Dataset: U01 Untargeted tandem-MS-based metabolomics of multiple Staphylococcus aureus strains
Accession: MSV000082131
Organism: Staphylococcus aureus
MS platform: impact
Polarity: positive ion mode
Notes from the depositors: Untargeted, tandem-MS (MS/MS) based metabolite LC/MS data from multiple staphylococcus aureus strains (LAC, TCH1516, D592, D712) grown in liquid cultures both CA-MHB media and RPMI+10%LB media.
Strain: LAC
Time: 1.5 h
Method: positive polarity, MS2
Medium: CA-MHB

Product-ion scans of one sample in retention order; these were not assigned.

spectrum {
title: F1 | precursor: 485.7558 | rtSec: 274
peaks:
{86.093, 12}
{118.084, 8}
{125.070, 13}
{130.063, 19}
{132.082, 75}
{134.077, 9}
{136.079, 8}
{155.077, 9}
{159.096, 15}
{183.111, 15}
{183.150, 17}
{185.168, 29}
{195.078, 9}
{201.141, 100}
{213.164, 19}
{217.137, 10}
{226.115, 26}
{228.134, 22}
{229.135, 52}
{230.143, 10}
{241.158, 34}
{256.146, 24}
{257.130, 38}
{284.102, 12}
{284.136, 19}
{327.197, 10}
{340.164, 14}
{399.187, 9}
}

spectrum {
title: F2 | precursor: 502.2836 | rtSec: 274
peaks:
{86.097, 23}
{120.080, 23}
{136.075, 33}
{173.095, 37}
{173.129, 82}
{183.150, 28}
{185.092, 24}
{198.124, 31}
{211.130, 17}
{211.155, 25}
{212.089, 22}
{213.121, 20}
{215.080, 20}
{215.140, 99}
{217.111, 38}
{217.142, 35}
{226.124, 100}
{226.168, 29}
{230.106, 27}
{244.134, 17}
{312.146, 19}
{340.169, 70}
{340.241, 17}
{341.171, 19}
{391.237, 21}
{409.237, 19}
{425.257, 23}
{453.239, 50}
}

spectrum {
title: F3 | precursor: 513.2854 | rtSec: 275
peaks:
{120.078, 13}
{120.102, 5}
{126.053, 3}
{148.061, 4}
{167.124, 5}
{171.150, 16}
{181.099, 4}
{195.114, 9}
{199.108, 5}
{199.137, 5}
{209.094, 6}
{217.134, 16}
{227.088, 4}
{227.107, 5}
{233.161, 4}
{245.114, 100}
{246.122, 11}
{342.185, 29}
{343.180, 6}
{355.158, 4}
{358.221, 8}
{427.273, 14}
{428.258, 4}
{455.264, 27}
{456.271, 8}
{472.297, 14}
{473.287, 3}
{486.278, 7}
}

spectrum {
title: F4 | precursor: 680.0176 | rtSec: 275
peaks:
{110.073, 22}
{120.079, 37}
{183.149, 33}
{205.124, 51}
{212.117, 23}
{212.130, 24}
{213.124, 100}
{226.119, 61}
{229.151, 30}
{244.122, 22}
{244.166, 23}
{245.117, 24}
{266.129, 34}
{278.144, 22}
{296.158, 29}
{314.658, 24}
{323.174, 40}
{363.175, 38}
{395.227, 26}
{419.708, 25}
{527.279, 57}
{528.289, 43}
{558.300, 28}
{573.304, 30}
{616.807, 28}
{616.851, 25}
{617.328, 22}
{628.297, 27}
}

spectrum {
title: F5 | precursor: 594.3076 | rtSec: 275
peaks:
{136.077, 70}
{155.081, 52}
{183.146, 74}
{184.108, 28}
{203.080, 41}
{211.125, 41}
{212.102, 60}
{212.123, 48}
{213.092, 27}
{215.143, 31}
{217.129, 65}
{220.097, 38}
{229.152, 32}
{235.140, 64}
{240.176, 29}
{244.137, 30}
{245.127, 54}
{245.162, 35}
{252.111, 26}
{252.132, 29}
{263.161, 28}
{300.127, 45}
{317.139, 82}
{318.130, 40}
{337.226, 100}
{338.241, 29}
{365.220, 72}
{399.199, 29}
}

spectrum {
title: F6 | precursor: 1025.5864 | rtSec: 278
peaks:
{199.144, 3}
{245.114, 7}
{342.180, 8}
{355.160, 4}
{356.150, 3}
{373.172, 6}
{427.268, 2}
{455.262, 11}
{456.269, 3}
{472.290, 3}
{486.266, 4}
{555.331, 4}
{583.321, 35}
{584.327, 11}
{585.336, 2}
{653.404, 9}
{654.407, 4}
{682.390, 5}
{730.371, 2}
{781.466, 42}
{782.468, 18}
{783.476, 4}
{810.404, 2}
{827.434, 100}
{828.437, 43}
{829.440, 11}
{1025.581, 59}
}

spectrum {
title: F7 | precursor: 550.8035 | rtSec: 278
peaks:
{120.079, 3}
{133.060, 8}
{136.075, 33}
{137.078, 3}
{155.082, 32}
{156.084, 3}
{183.150, 30}
{184.154, 3}
{213.087, 21}
{217.134, 22}
{218.138, 3}
{230.114, 100}
{231.118, 11}
{235.145, 21}
{240.171, 9}
{245.129, 18}
{252.135, 17}
{253.142, 3}
{261.124, 3}
{263.140, 10}
{302.152, 3}
{337.225, 40}
{338.229, 8}
{360.194, 3}
{365.219, 21}
{366.225, 4}
{399.205, 10}
{484.301, 3}
}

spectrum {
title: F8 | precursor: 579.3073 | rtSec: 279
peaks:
{86.094, 6}
{120.079, 8}
{132.100, 7}
{141.101, 13}
{167.081, 18}
{169.094, 10}
{183.149, 18}
{185.091, 21}
{207.111, 11}
{211.151, 6}
{212.100, 21}
{217.130, 8}
{229.154, 100}
{230.156, 20}
{235.106, 7}
{238.122, 10}
{245.122, 10}
{256.134, 13}
{264.139, 6}
{309.148, 18}
{314.147, 6}
{326.177, 5}
{332.155, 7}
{350.145, 6}
{419.193, 7}
{516.219, 5}
{534.227, 24}
{535.231, 7}
}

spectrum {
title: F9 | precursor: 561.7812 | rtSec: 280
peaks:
{133.053, 4}
{136.073, 54}
{137.079, 7}
{155.076, 16}
{183.147, 23}
{213.088, 18}
{217.133, 36}
{218.136, 7}
{230.113, 100}
{231.118, 15}
{235.144, 38}
{236.145, 8}
{240.174, 6}
{245.130, 18}
{246.131, 4}
{252.086, 4}
{252.136, 10}
{263.138, 17}
{337.226, 37}
{338.222, 6}
{360.198, 5}
{365.219, 24}
{366.220, 5}
{399.205, 10}
{430.712, 7}
{431.220, 4}
{502.275, 4}
{512.260, 4}
}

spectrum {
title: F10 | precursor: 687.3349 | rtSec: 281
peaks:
{120.078, 4}
{157.103, 3}
{167.078, 10}
{183.149, 4}
{184.107, 4}
{185.091, 5}
{189.086, 6}
{212.100, 21}
{217.028, 3}
{217.080, 25}
{229.065, 5}
{229.153, 100}
{230.155, 12}
{288.115, 8}
{309.135, 7}
{314.148, 5}
{326.170, 3}
{332.162, 3}
{343.195, 4}
{419.184, 3}
{440.247, 12}
{440.355, 3}
{441.262, 3}
{516.216, 5}
{534.216, 17}
{535.213, 6}
{619.291, 4}
{647.300, 5}
}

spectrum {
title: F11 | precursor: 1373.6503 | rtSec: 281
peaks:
{212.105, 13}
{229.156, 24}
{440.081, 8}
{440.257, 63}
{440.402, 9}
{441.263, 13}
{534.214, 10}
{553.340, 11}
{619.287, 5}
{647.313, 9}
{755.399, 6}
{821.330, 12}
{822.345, 6}
{906.453, 9}
{916.411, 18}
{917.407, 8}
{917.437, 8}
{934.108, 5}
{934.181, 10}
{934.427, 86}
{934.636, 13}
{935.433, 46}
{935.582, 8}
{936.426, 12}
{1086.535, 5}
{1145.533, 11}
{1146.540, 10}
{1373.666, 100}
}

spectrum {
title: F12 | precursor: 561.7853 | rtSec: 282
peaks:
{133.060, 5}
{136.071, 49}
{136.122, 6}
{137.069, 5}
{137.078, 5}
{155.078, 20}
{183.145, 20}
{211.143, 6}
{213.087, 19}
{217.131, 43}
{218.133, 6}
{230.112, 100}
{231.115, 15}
{235.143, 43}
{236.148, 6}
{240.160, 5}
{245.125, 18}
{252.134, 16}
{261.126, 5}
{263.137, 13}
{337.222, 32}
{338.233, 9}
{360.181, 5}
{360.210, 5}
{365.222, 26}
{366.230, 6}
{399.194, 7}
{527.264, 4}
}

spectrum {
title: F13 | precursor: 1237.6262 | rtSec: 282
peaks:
{212.106, 13}
{229.156, 26}
{230.114, 14}
{337.224, 20}
{365.207, 29}
{366.220, 9}
{440.249, 59}
{441.250, 13}
{534.224, 12}
{594.330, 89}
{595.333, 35}
{596.297, 8}
{609.344, 12}
{821.297, 10}
{821.350, 13}
{838.444, 30}
{839.429, 13}
{871.468, 16}
{916.396, 13}
{934.398, 46}
{935.417, 23}
{1100.582, 100}
{1100.855, 9}
{1101.350, 9}
{1101.573, 75}
{1102.589, 28}
{1103.595, 9}
{1106.507, 8}
}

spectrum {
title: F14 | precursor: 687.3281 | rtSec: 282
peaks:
{120.081, 3}
{157.097, 3}
{167.082, 12}
{171.077, 4}
{183.150, 4}
{184.109, 5}
{185.093, 7}
{189.088, 8}
{195.078, 4}
{212.104, 21}
{217.083, 27}
{229.156, 100}
{230.159, 12}
{235.110, 3}
{288.121, 8}
{309.147, 8}
{314.150, 5}
{332.164, 3}
{343.199, 4}
{401.184, 3}
{419.198, 3}
{440.251, 12}
{441.259, 3}
{516.214, 6}
{534.225, 18}
{535.228, 6}
{619.298, 3}
{647.307, 5}
}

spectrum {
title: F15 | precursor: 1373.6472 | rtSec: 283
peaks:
{212.102, 19}
{229.154, 44}
{230.156, 5}
{440.251, 89}
{441.255, 22}
{516.216, 5}
{534.221, 16}
{553.333, 13}
{603.265, 5}
{619.279, 9}
{647.301, 10}
{648.302, 4}
{755.391, 6}
{803.320, 5}
{821.334, 17}
{822.348, 6}
{906.420, 8}
{916.412, 20}
{917.417, 9}
{934.413, 95}
{935.419, 44}
{936.415, 12}
{1086.557, 8}
{1087.550, 5}
{1145.519, 11}
{1146.498, 6}
{1146.531, 6}
{1373.664, 100}
}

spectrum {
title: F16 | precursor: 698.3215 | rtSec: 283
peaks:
{120.077, 4}
{167.084, 8}
{171.077, 6}
{183.151, 7}
{184.110, 4}
{185.094, 6}
{189.088, 11}
{211.140, 4}
{212.104, 17}
{217.082, 34}
{218.088, 5}
{229.156, 100}
{230.160, 18}
{288.121, 10}
{309.148, 9}
{343.195, 5}
{365.185, 3}
{440.251, 12}
{441.262, 3}
{462.231, 6}
{463.222, 3}
{516.197, 4}
{516.225, 3}
{534.226, 13}
{535.241, 5}
{554.781, 6}
{575.334, 3}
{647.312, 4}
}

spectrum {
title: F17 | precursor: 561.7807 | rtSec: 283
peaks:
{120.081, 7}
{136.074, 73}
{137.080, 5}
{155.081, 21}
{183.150, 21}
{213.087, 17}
{217.134, 37}
{218.134, 10}
{224.145, 4}
{229.153, 6}
{230.113, 100}
{231.119, 13}
{233.128, 5}
{235.144, 46}
{236.144, 5}
{240.166, 5}
{245.126, 20}
{246.128, 5}
{252.134, 14}
{263.139, 17}
{284.125, 6}
{337.225, 37}
{338.236, 7}
{360.192, 5}
{365.219, 23}
{366.222, 8}
{399.209, 10}
{527.302, 6}
}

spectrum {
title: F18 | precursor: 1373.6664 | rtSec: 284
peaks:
{212.103, 19}
{229.152, 41}
{423.236, 6}
{440.245, 75}
{441.257, 26}
{442.268, 6}
{534.197, 18}
{553.334, 16}
{619.253, 11}
{647.295, 10}
{706.279, 6}
{755.408, 8}
{821.326, 21}
{822.311, 7}
{906.375, 7}
{906.432, 9}
{916.374, 17}
{916.422, 19}
{917.403, 10}
{934.417, 100}
{935.417, 45}
{936.394, 11}
{936.454, 10}
{1086.563, 7}
{1145.495, 14}
{1145.543, 15}
{1146.498, 7}
{1146.553, 9}
}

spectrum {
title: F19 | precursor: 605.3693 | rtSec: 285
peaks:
{86.092, 9}
{116.066, 12}
{167.083, 17}
{169.131, 31}
{183.148, 30}
{185.161, 14}
{197.121, 11}
{211.142, 25}
{213.159, 11}
{217.131, 100}
{218.132, 45}
{226.130, 11}
{229.148, 24}
{230.098, 13}
{243.084, 10}
{244.125, 18}
{245.120, 47}
{246.130, 19}
{257.096, 16}
{263.137, 23}
{340.128, 39}
{341.134, 16}
{360.186, 16}
{361.186, 12}
{363.167, 14}
{407.198, 13}
{459.208, 10}
{476.264, 22}
}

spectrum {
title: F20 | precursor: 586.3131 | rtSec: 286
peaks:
{136.075, 63}
{155.080, 70}
{183.147, 54}
{187.076, 37}
{197.135, 27}
{204.104, 47}
{211.145, 41}
{212.106, 57}
{213.088, 28}
{215.133, 25}
{217.132, 43}
{229.152, 34}
{230.115, 35}
{235.146, 55}
{245.129, 40}
{252.130, 46}
{261.120, 24}
{263.138, 22}
{284.129, 46}
{301.150, 100}
{302.156, 36}
{337.168, 25}
{337.227, 97}
{365.197, 37}
{365.220, 43}
{365.258, 35}
{366.220, 24}
{399.215, 19}
}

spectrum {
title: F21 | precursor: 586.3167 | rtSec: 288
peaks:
{116.063, 19}
{120.080, 46}
{136.074, 49}
{155.083, 32}
{156.076, 21}
{183.149, 94}
{211.143, 38}
{212.106, 43}
{212.136, 27}
{213.085, 26}
{217.136, 54}
{226.136, 19}
{229.151, 41}
{230.136, 25}
{235.136, 26}
{236.152, 20}
{244.124, 19}
{244.149, 21}
{245.120, 25}
{245.148, 25}
{252.138, 37}
{263.143, 29}
{284.132, 41}
{301.149, 38}
{302.149, 38}
{337.221, 100}
{365.210, 43}
{399.209, 25}
}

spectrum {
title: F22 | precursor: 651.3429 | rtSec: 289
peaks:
{155.083, 8}
{167.081, 10}
{169.130, 4}
{173.135, 4}
{183.145, 9}
{184.111, 15}
{195.078, 9}
{201.124, 5}
{211.141, 7}
{212.105, 40}
{212.146, 7}
{213.103, 9}
{213.141, 4}
{226.119, 4}
{229.156, 100}
{230.113, 14}
{230.162, 16}
{244.127, 5}
{245.099, 4}
{245.130, 6}
{284.129, 4}
{309.144, 11}
{326.183, 6}
{337.227, 4}
{343.196, 4}
{395.226, 4}
{440.252, 16}
{441.257, 4}
}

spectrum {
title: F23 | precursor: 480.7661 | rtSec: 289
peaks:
{86.097, 39}
{110.071, 30}
{116.073, 26}
{127.078, 42}
{127.101, 17}
{136.077, 100}
{137.079, 16}
{155.080, 51}
{156.073, 16}
{183.133, 44}
{183.152, 48}
{197.130, 36}
{211.143, 31}
{213.165, 24}
{217.136, 70}
{226.121, 79}
{227.102, 18}
{235.106, 16}
{235.139, 62}
{244.124, 41}
{245.133, 64}
{252.125, 22}
{266.128, 19}
{296.166, 23}
{325.188, 45}
{360.189, 22}
{399.209, 39}
{454.284, 21}
}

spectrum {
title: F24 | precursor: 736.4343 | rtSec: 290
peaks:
{116.077, 5}
{120.076, 6}
{183.156, 6}
{197.119, 6}
{200.150, 10}
{211.146, 8}
{212.114, 6}
{213.121, 100}
{214.134, 16}
{215.134, 10}
{217.133, 12}
{218.131, 6}
{227.110, 9}
{229.152, 18}
{230.112, 5}
{230.152, 6}
{244.118, 7}
{245.122, 12}
{261.127, 6}
{308.193, 5}
{312.183, 7}
{323.178, 6}
{326.200, 7}
{340.135, 7}
{409.249, 7}
{508.336, 6}
{638.333, 9}
{638.400, 6}
}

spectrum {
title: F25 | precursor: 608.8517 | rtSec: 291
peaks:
{110.068, 35}
{116.072, 32}
{120.077, 31}
{136.068, 27}
{167.076, 26}
{183.147, 72}
{185.086, 33}
{211.128, 43}
{211.158, 26}
{217.127, 100}
{217.157, 43}
{226.121, 35}
{226.149, 28}
{229.142, 83}
{229.169, 77}
{233.088, 26}
{245.112, 64}
{245.135, 59}
{251.146, 30}
{361.202, 25}
{364.127, 24}
{364.178, 39}
{389.193, 26}
{408.191, 27}
{410.177, 24}
{466.292, 30}
{477.248, 28}
{477.281, 25}
}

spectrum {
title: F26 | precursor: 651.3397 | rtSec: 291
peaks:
{136.084, 9}
{167.076, 9}
{173.131, 12}
{183.133, 18}
{184.084, 12}
{184.123, 10}
{185.162, 10}
{186.115, 8}
{197.124, 8}
{212.102, 45}
{213.083, 10}
{215.144, 12}
{226.117, 13}
{226.148, 9}
{229.153, 100}
{230.115, 27}
{230.164, 15}
{244.128, 14}
{244.160, 10}
{245.133, 14}
{284.130, 8}
{309.143, 15}
{326.180, 10}
{337.200, 12}
{397.203, 9}
{413.213, 9}
{423.226, 10}
{440.242, 32}
}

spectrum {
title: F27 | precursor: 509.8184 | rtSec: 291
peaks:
{110.070, 84}
{116.073, 40}
{120.077, 18}
{155.080, 20}
{157.099, 34}
{169.133, 65}
{183.151, 35}
{185.165, 42}
{197.133, 32}
{198.119, 21}
{205.098, 20}
{211.140, 29}
{213.162, 21}
{215.141, 81}
{217.130, 27}
{223.155, 24}
{226.116, 100}
{227.114, 27}
{229.150, 31}
{245.127, 40}
{251.148, 36}
{272.162, 19}
{339.202, 29}
{342.188, 24}
{348.198, 22}
{392.237, 20}
{396.221, 29}
{422.211, 19}
}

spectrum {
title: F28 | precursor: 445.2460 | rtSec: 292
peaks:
{120.078, 11}
{127.088, 12}
{136.075, 100}
{137.079, 14}
{155.080, 42}
{183.146, 12}
{197.124, 4}
{217.132, 57}
{218.137, 7}
{229.154, 97}
{230.157, 8}
{235.142, 26}
{236.142, 4}
{245.127, 42}
{246.131, 10}
{251.151, 4}
{252.133, 7}
{254.139, 4}
{261.124, 5}
{263.139, 15}
{286.175, 37}
{287.177, 4}
{302.143, 5}
{337.218, 8}
{371.197, 5}
{383.226, 30}
{384.233, 7}
{399.202, 20}
}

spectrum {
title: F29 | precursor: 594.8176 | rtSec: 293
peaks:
{110.070, 21}
{116.067, 46}
{120.083, 21}
{136.081, 22}
{147.077, 21}
{155.087, 26}
{169.130, 19}
{183.151, 27}
{185.164, 23}
{198.114, 17}
{199.108, 24}
{211.140, 28}
{215.151, 21}
{217.082, 46}
{217.137, 22}
{226.119, 65}
{227.115, 51}
{229.156, 48}
{230.111, 22}
{244.125, 100}
{245.117, 51}
{282.183, 18}
{302.141, 19}
{326.200, 43}
{344.179, 26}
{373.191, 29}
{582.304, 29}
{583.319, 18}
}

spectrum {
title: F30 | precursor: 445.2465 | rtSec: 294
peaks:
{120.079, 7}
{127.087, 13}
{136.076, 100}
{137.079, 12}
{155.082, 33}
{156.081, 3}
{183.148, 5}
{217.135, 54}
{218.138, 8}
{229.154, 82}
{230.158, 11}
{233.130, 4}
{235.143, 31}
{236.143, 4}
{240.170, 3}
{245.129, 36}
{246.127, 5}
{252.138, 6}
{254.149, 4}
{263.140, 11}
{286.175, 22}
{287.178, 4}
{302.149, 8}
{371.206, 3}
{383.229, 21}
{384.226, 4}
{399.203, 20}
{400.207, 5}
}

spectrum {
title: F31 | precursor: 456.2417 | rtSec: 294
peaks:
{110.073, 8}
{119.039, 6}
{120.073, 6}
{136.075, 100}
{137.080, 10}
{155.080, 9}
{183.148, 8}
{217.131, 17}
{218.135, 9}
{229.155, 23}
{230.154, 4}
{235.145, 24}
{236.147, 5}
{245.131, 12}
{246.132, 5}
{263.136, 10}
{286.174, 6}
{292.105, 8}
{292.127, 7}
{336.149, 4}
{342.155, 4}
{366.178, 7}
{383.237, 8}
{384.242, 5}
{393.192, 4}
{399.199, 4}
{405.201, 13}
{439.191, 21}
}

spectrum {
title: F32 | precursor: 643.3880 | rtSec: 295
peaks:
{147.076, 19}
{169.132, 12}
{183.149, 13}
{185.164, 8}
{197.130, 10}
{198.121, 5}
{211.145, 6}
{213.087, 6}
{213.129, 5}
{213.160, 9}
{217.134, 11}
{226.120, 24}
{227.106, 10}
{229.155, 23}
{244.130, 100}
{245.121, 12}
{266.113, 8}
{294.173, 4}
{310.213, 6}
{325.187, 31}
{351.206, 14}
{352.209, 5}
{379.199, 5}
{422.245, 7}
{438.279, 13}
{521.317, 5}
{634.390, 8}
{635.402, 4}
}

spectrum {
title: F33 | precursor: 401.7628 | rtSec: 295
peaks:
{86.097, 4}
{110.070, 59}
{110.101, 6}
{116.071, 4}
{138.064, 9}
{166.059, 32}
{166.098, 4}
{178.135, 11}
{179.148, 8}
{183.149, 18}
{206.135, 5}
{211.139, 12}
{223.155, 71}
{224.166, 8}
{229.150, 26}
{233.138, 9}
{234.127, 25}
{235.107, 8}
{235.138, 5}
{251.152, 100}
{252.152, 17}
{261.140, 11}
{279.153, 11}
{291.228, 6}
{318.221, 4}
{364.240, 25}
{365.244, 10}
{376.196, 14}
}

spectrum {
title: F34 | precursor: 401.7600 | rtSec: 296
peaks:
{110.069, 35}
{111.066, 4}
{136.075, 4}
{138.064, 11}
{166.059, 36}
{178.133, 23}
{183.150, 16}
{197.129, 4}
{206.129, 7}
{211.143, 17}
{217.138, 4}
{223.155, 57}
{224.159, 4}
{229.154, 33}
{233.141, 10}
{234.122, 18}
{235.128, 6}
{251.097, 4}
{251.150, 100}
{252.156, 8}
{261.132, 13}
{279.146, 9}
{319.211, 4}
{348.198, 4}
{364.236, 35}
{365.238, 6}
{376.200, 14}
{377.192, 4}
}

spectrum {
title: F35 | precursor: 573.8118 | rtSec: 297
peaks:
{120.076, 23}
{171.149, 61}
{195.105, 13}
{199.104, 45}
{217.131, 35}
{227.097, 57}
{229.113, 24}
{245.125, 36}
{247.126, 9}
{292.158, 12}
{326.163, 16}
{342.174, 43}
{343.181, 10}
{344.174, 63}
{345.181, 11}
{358.214, 15}
{425.198, 13}
{426.207, 27}
{426.707, 12}
{427.258, 16}
{455.254, 50}
{456.260, 17}
{472.283, 21}
{474.732, 100}
{475.235, 51}
{475.735, 18}
{486.249, 13}
{555.318, 12}
}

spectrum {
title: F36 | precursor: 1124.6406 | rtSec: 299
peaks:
{199.143, 3}
{342.180, 10}
{344.181, 11}
{427.269, 3}
{454.228, 5}
{455.263, 13}
{456.268, 4}
{472.240, 10}
{472.285, 5}
{486.269, 3}
{555.331, 5}
{583.324, 45}
{584.326, 15}
{585.328, 5}
{653.401, 9}
{654.405, 4}
{682.392, 6}
{753.468, 3}
{781.459, 53}
{782.463, 24}
{783.463, 6}
{829.444, 2}
{909.475, 3}
{926.497, 100}
{927.501, 50}
{928.503, 14}
{929.502, 2}
{1124.640, 80}
}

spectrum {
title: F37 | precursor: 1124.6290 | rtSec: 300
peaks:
{199.139, 2}
{342.178, 10}
{344.180, 11}
{454.226, 5}
{455.259, 13}
{456.261, 4}
{472.246, 13}
{473.253, 3}
{486.262, 3}
{555.325, 4}
{583.324, 40}
{584.320, 14}
{585.324, 4}
{653.401, 9}
{654.398, 3}
{682.394, 6}
{683.390, 2}
{781.460, 54}
{782.467, 26}
{783.467, 6}
{829.444, 3}
{909.486, 3}
{926.505, 100}
{927.507, 54}
{928.510, 15}
{929.485, 2}
{929.523, 2}
{1124.646, 99}
}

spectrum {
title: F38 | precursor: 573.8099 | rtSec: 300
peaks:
{120.081, 22}
{171.149, 75}
{195.115, 13}
{199.110, 46}
{199.137, 35}
{217.134, 36}
{227.102, 55}
{229.120, 26}
{245.125, 33}
{292.169, 12}
{326.170, 16}
{342.181, 43}
{344.182, 56}
{345.178, 13}
{358.220, 16}
{425.216, 11}
{426.217, 37}
{426.718, 13}
{427.246, 15}
{427.279, 16}
{455.262, 50}
{456.270, 16}
{472.293, 27}
{474.741, 100}
{475.245, 56}
{475.748, 16}
{486.269, 13}
{555.332, 16}
}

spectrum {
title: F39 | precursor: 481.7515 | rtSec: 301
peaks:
{110.067, 6}
{120.079, 100}
{121.080, 6}
{143.118, 4}
{169.091, 6}
{171.111, 10}
{199.106, 25}
{200.107, 6}
{217.131, 37}
{218.138, 4}
{219.143, 4}
{223.109, 16}
{227.101, 66}
{228.106, 6}
{229.131, 6}
{229.156, 7}
{245.129, 32}
{246.140, 5}
{268.165, 7}
{298.182, 8}
{316.155, 5}
{322.173, 4}
{326.170, 21}
{327.167, 5}
{374.169, 6}
{375.187, 3}
{471.224, 15}
{472.226, 6}
}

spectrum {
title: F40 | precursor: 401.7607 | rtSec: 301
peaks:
{110.070, 43}
{138.065, 5}
{166.060, 26}
{167.068, 6}
{178.133, 31}
{183.147, 9}
{206.126, 5}
{207.164, 5}
{211.144, 10}
{221.101, 14}
{223.156, 51}
{224.149, 5}
{229.154, 44}
{230.157, 6}
{233.139, 14}
{234.123, 31}
{235.120, 7}
{249.098, 13}
{251.149, 100}
{252.152, 11}
{261.132, 11}
{279.147, 10}
{334.188, 5}
{347.226, 4}
{362.179, 9}
{364.233, 46}
{365.238, 6}
{376.200, 22}
}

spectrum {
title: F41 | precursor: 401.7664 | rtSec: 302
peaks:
{110.071, 84}
{166.062, 56}
{178.133, 19}
{183.153, 17}
{211.141, 11}
{221.088, 19}
{221.109, 20}
{223.154, 34}
{224.161, 10}
{229.124, 23}
{229.154, 46}
{233.143, 19}
{234.078, 13}
{234.123, 17}
{234.161, 13}
{249.100, 24}
{249.143, 11}
{251.152, 100}
{252.152, 27}
{261.136, 17}
{279.151, 14}
{362.199, 14}
{364.156, 10}
{364.188, 12}
{364.243, 38}
{365.292, 9}
{376.130, 13}
{376.208, 25}
}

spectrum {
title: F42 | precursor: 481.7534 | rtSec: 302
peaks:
{110.056, 16}
{120.055, 46}
{120.082, 100}
{121.053, 15}
{136.068, 14}
{141.112, 17}
{169.115, 16}
{199.062, 17}
{199.115, 25}
{199.149, 14}
{217.131, 76}
{223.100, 35}
{223.163, 27}
{226.114, 13}
{227.099, 58}
{227.173, 17}
{228.095, 13}
{229.154, 28}
{245.087, 14}
{245.121, 65}
{251.150, 14}
{268.166, 13}
{298.151, 14}
{298.184, 14}
{326.149, 32}
{326.189, 19}
{471.136, 14}
{471.227, 23}
}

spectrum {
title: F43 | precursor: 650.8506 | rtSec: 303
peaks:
{133.062, 8}
{136.075, 7}
{155.081, 15}
{173.128, 25}
{183.149, 30}
{201.123, 48}
{211.143, 14}
{212.102, 8}
{213.087, 16}
{213.159, 7}
{215.139, 8}
{217.132, 15}
{229.154, 21}
{230.113, 100}
{231.114, 14}
{240.172, 6}
{244.129, 21}
{245.127, 16}
{252.136, 15}
{261.119, 6}
{263.142, 6}
{300.192, 18}
{310.211, 7}
{337.224, 34}
{338.229, 6}
{365.217, 24}
{594.325, 9}
{609.336, 11}
}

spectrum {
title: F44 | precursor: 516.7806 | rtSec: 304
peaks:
{110.069, 83}
{116.069, 81}
{120.079, 15}
{126.052, 14}
{153.062, 15}
{171.075, 100}
{183.149, 41}
{211.144, 28}
{217.133, 35}
{219.080, 70}
{223.157, 34}
{229.154, 33}
{245.127, 18}
{247.074, 25}
{247.113, 19}
{251.150, 39}
{252.148, 13}
{261.133, 12}
{279.142, 38}
{342.180, 15}
{344.124, 19}
{348.202, 77}
{349.205, 16}
{392.228, 37}
{433.288, 18}
{456.272, 16}
{461.288, 64}
{489.276, 23}
}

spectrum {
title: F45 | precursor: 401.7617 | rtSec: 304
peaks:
{110.070, 47}
{111.074, 6}
{116.068, 10}
{166.060, 31}
{178.132, 20}
{183.148, 27}
{204.083, 6}
{211.145, 11}
{221.106, 11}
{223.154, 30}
{224.154, 6}
{229.154, 52}
{233.137, 12}
{234.123, 27}
{249.087, 7}
{249.103, 7}
{251.149, 100}
{252.150, 13}
{261.136, 12}
{279.145, 10}
{297.147, 6}
{324.229, 7}
{334.185, 15}
{362.182, 16}
{363.188, 11}
{364.232, 34}
{376.194, 15}
{377.194, 6}
}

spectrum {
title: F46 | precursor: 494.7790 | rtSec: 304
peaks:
{110.067, 18}
{116.070, 20}
{120.079, 24}
{136.075, 50}
{155.082, 27}
{171.149, 53}
{183.149, 41}
{199.144, 25}
{201.120, 15}
{212.102, 20}
{217.133, 54}
{223.154, 13}
{229.155, 100}
{230.165, 12}
{233.133, 13}
{245.127, 27}
{246.131, 13}
{252.134, 11}
{253.144, 14}
{261.125, 14}
{263.140, 17}
{286.175, 21}
{337.227, 22}
{365.220, 20}
{371.204, 11}
{383.228, 37}
{399.201, 27}
{408.189, 14}
}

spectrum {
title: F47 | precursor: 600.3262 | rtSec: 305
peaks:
{120.080, 22}
{136.075, 40}
{155.082, 36}
{167.081, 20}
{171.114, 19}
{183.148, 60}
{184.108, 20}
{212.103, 56}
{213.087, 23}
{215.101, 23}
{217.133, 75}
{227.103, 20}
{229.151, 25}
{232.128, 46}
{235.144, 53}
{240.169, 22}
{245.130, 70}
{252.131, 26}
{263.137, 38}
{312.156, 22}
{329.178, 92}
{330.181, 21}
{337.223, 100}
{342.180, 21}
{344.181, 18}
{365.216, 62}
{366.222, 17}
{399.204, 24}
}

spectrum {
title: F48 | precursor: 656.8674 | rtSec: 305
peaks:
{110.072, 10}
{120.076, 10}
{136.074, 15}
{155.081, 12}
{183.150, 32}
{185.164, 18}
{211.142, 15}
{212.105, 16}
{213.087, 20}
{213.158, 39}
{217.132, 19}
{227.103, 12}
{229.153, 17}
{230.111, 100}
{243.132, 8}
{244.129, 30}
{245.125, 20}
{252.132, 12}
{263.135, 10}
{296.194, 8}
{312.227, 10}
{337.224, 23}
{365.219, 26}
{399.205, 8}
{455.261, 9}
{581.345, 8}
{594.325, 11}
{609.343, 14}
}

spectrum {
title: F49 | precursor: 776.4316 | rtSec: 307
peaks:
{148.061, 4}
{169.136, 5}
{197.130, 10}
{230.116, 19}
{245.115, 100}
{246.118, 13}
{296.198, 15}
{298.178, 5}
{331.163, 10}
{342.185, 9}
{355.164, 6}
{395.267, 8}
{397.247, 7}
{427.273, 4}
{430.233, 4}
{455.269, 11}
{472.295, 7}
{486.272, 4}
{496.317, 5}
{555.334, 4}
{583.327, 32}
{584.333, 10}
{608.342, 5}
{626.354, 8}
{707.413, 12}
{708.412, 5}
{725.424, 17}
{726.426, 7}
}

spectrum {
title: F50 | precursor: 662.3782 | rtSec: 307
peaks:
{148.060, 3}
{197.129, 6}
{199.109, 7}
{217.133, 4}
{229.155, 5}
{230.116, 5}
{244.131, 4}
{245.115, 100}
{246.118, 11}
{296.199, 5}
{297.190, 5}
{298.177, 17}
{342.183, 13}
{355.165, 6}
{369.251, 5}
{397.247, 20}
{398.249, 5}
{427.271, 5}
{455.268, 11}
{456.273, 4}
{468.321, 4}
{472.300, 5}
{496.317, 22}
{497.320, 7}
{555.331, 5}
{583.328, 21}
{584.333, 6}
{593.370, 5}
}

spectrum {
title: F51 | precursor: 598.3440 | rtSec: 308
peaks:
{120.081, 26}
{136.074, 29}
{143.117, 56}
{155.082, 40}
{167.079, 27}
{171.112, 90}
{183.151, 72}
{197.130, 23}
{199.111, 65}
{211.147, 25}
{212.099, 46}
{217.137, 100}
{227.107, 46}
{229.126, 37}
{229.156, 25}
{235.147, 31}
{245.129, 71}
{252.140, 30}
{312.159, 34}
{329.187, 55}
{337.227, 76}
{342.183, 70}
{344.184, 55}
{365.215, 61}
{427.269, 28}
{455.272, 44}
{583.332, 66}
{584.339, 25}
}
